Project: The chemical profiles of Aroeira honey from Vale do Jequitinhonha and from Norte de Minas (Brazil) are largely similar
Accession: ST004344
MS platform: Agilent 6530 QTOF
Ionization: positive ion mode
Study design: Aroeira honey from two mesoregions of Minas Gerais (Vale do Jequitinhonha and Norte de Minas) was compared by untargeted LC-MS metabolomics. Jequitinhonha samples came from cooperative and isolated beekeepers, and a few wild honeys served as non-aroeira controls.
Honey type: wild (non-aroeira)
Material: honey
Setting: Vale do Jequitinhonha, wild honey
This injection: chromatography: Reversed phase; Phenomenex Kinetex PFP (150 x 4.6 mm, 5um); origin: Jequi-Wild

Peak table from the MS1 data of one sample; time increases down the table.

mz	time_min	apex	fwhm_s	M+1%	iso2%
171.023	2.78	1.7e3	29	-	-
153.033	2.78	1.2e3	5	-	-
151.031	2.78	1.1e3	4	-	-
183.025	2.78	1.0e3	3	-	-
324.015	2.78	1.0e3	3	-	-
231.017	2.78	9.4e2	7	-	-
311.006	2.78	8.9e2	4	-	-
173.030	2.79	2.8e3	10	-	-
176.034	2.79	2.2e3	7	-	-
182.536	2.79	1.6e3	12	-	-
288.082	2.79	1.5e3	7	-	-
103.039	2.79	1.1e3	11	-	-
370.135	2.79	1.0e3	5	-	-
275.996	2.79	1.0e3	9	-	-
107.008	2.79	8.8e2	2	-	-
175.116	2.79	8.7e2	3	-	-
627.119	2.80	2.3e3	6	-	-
608.191	2.80	2.0e3	4	-	-
137.018	2.80	1.9e3	14	-	-
266.073	2.80	1.8e3	7	-	-
241.032	2.80	1.6e3	7	-	-
113.057	2.80	1.6e3	8	-	-
522.209	2.80	1.5e3	6	-	-
591.143	2.80	1.2e3	4	-	-
188.968	2.80	1.1e3	4	-	-
156.100	2.80	1.1e3	6	-	-
337.164	2.80	1.0e3	9	-	-
760.160	2.80	9.5e2	3	-	-
112.076	2.81	2.9e3	10	-	-
577.136	2.81	2.3e3	11	-	-
427.075	2.81	1.8e3	8	-	-
114.997	2.81	1.8e3	25	-	-
607.117	2.81	1.8e3	5	-	-
444.121	2.81	1.3e3	4	-	-
443.047	2.81	1.2e3	6	-	-
234.149	2.81	1.2e3	5	-	-
234.099	2.81	9.0e2	10	-	-
325.022	2.82	2.9e3	7	-	-
204.980	2.82	2.5e3	6	-	-
325.072	2.82	2.0e3	10	-	-
300.979	2.82	2.0e3	7	-	-
495.077	2.82	1.2e3	4	-	-
239.102	2.82	1.0e3	6	-	-
337.022	2.83	3.0e3	8	-	-
170.034	2.83	2.9e3	9	-	-
465.069	2.83	2.4e3	7	-	-
197.038	2.83	2.1e3	6	-	-
475.076	2.83	1.7e3	5	-	-
266.995	2.83	1.3e3	8	-	-
193.044	2.83	1.1e3	3	-	-
362.977	2.83	1.1e3	5	-	-
287.125	2.83	1.0e3	7	-	-
559.141	2.83	9.9e2	5	-	-
311.079	2.83	9.8e2	3	-	-
337.074	2.83	8.9e2	2	-	-
577.145	2.83	2.3e3	4	-	-
309.051	2.83	2.1e3	9	-	-
175.022	2.83	1.9e3	8	-	-
131.016	2.83	1.8e3	13	-	-
369.099	2.83	1.7e3	3	-	-
286.092	2.83	1.7e3	17	-	-
157.050	2.83	1.6e3	5	-	-
297.077	2.83	1.5e3	6	-	-
467.068	2.83	1.2e3	6	-	-
140.023	2.83	1.1e3	5	-	-
413.091	2.83	9.8e2	3	-	-
575.092	2.83	9.3e2	6	-	-
274.128	2.84	2.7e3	20	-	-
214.040	2.84	1.7e3	7	-	-
427.070	2.84	1.6e3	4	-	-
184.031	2.84	1.6e3	5	-	-
116.012	2.84	1.5e3	4	-	-
319.150	2.84	1.4e3	10	-	-
431.094	2.84	1.4e3	6	-	-
125.070	2.84	1.3e3	15	-	-
186.075	2.84	9.5e2	9	-	-
629.118	2.84	9.5e2	4	-	-
144.959	2.84	8.8e2	4	-	-
377.103	2.85	3.3e3	11	-	-
208.100	2.85	1.7e3	7	-	-
245.055	2.85	1.4e3	6	-	-
382.137	2.85	1.4e3	4	-	-
320.067	2.85	1.3e3	9	-	-
422.166	2.86	2.3e3	12	-	-
198.050	2.86	1.7e3	3	-	-
479.047	2.86	1.7e3	21	-	-
387.039	2.86	1.1e3	8	-	-
138.969	2.86	1.0e3	5	-	-
757.150	2.86	8.8e2	3	-	-
179.057	2.87	2.9e3	9	-	-
167.023	2.87	2.3e3	5	-	-
337.161	2.87	1.4e3	12	-	-
155.951	2.87	1.3e3	11	-	-
423.066	2.87	1.0e3	7	-	-
273.184	2.87	1.0e3	13	-	-
185.007	2.87	9.9e2	9	-	-
532.142	2.87	9.5e2	5	-	-
181.053	2.87	9.1e2	6	-	-
379.058	2.88	2.9e3	6	-	-
191.542	2.88	2.5e3	8	-	-
